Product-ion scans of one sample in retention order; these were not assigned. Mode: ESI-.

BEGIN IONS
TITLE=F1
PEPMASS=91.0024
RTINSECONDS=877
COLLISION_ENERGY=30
61.536 999
END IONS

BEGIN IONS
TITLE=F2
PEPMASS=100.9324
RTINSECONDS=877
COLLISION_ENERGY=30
59.013 63
69.924 14
71.013 17
73.028 91
100.932 999
END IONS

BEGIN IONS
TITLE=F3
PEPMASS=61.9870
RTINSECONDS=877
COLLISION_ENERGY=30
61.987 999
END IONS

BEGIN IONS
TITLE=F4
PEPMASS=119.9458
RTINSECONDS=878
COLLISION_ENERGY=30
61.987 999
END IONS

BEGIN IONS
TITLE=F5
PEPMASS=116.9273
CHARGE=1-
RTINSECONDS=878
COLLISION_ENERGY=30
73.028 52
78.885 12
99.925 176
116.927 999
END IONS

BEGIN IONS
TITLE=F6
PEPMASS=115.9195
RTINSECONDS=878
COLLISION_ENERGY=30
65.235 245
74.234 224
83.509 247
92.360 221
113.473 215
115.919 999
END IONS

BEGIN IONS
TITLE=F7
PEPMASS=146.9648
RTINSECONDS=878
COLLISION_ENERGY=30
61.987 999
END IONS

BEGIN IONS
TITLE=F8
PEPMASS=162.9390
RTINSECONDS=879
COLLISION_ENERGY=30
61.987 999
END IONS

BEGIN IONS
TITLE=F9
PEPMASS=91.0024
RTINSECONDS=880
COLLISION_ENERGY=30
54.821 871
58.915 766
62.749 832
79.657 853
79.969 999
86.526 796
END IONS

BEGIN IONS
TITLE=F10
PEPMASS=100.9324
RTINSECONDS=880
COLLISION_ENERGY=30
59.013 76
70.921 13
73.028 107
100.932 999
END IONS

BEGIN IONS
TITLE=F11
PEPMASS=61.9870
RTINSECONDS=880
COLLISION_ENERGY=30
61.987 999
END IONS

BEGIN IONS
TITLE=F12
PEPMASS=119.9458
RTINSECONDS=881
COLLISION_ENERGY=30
61.987 999
END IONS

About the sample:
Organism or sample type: Arabidopsis thaliana
Acquired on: Thermo Q Exactive HF hybrid Orbitrap
Preparation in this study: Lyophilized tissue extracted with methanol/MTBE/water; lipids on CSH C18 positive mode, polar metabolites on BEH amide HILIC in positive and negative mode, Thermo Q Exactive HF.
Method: HILIC amide, negative mode
Material: plant tissue
Dataset: Arabidopsis Nit1 knockout metabolomics
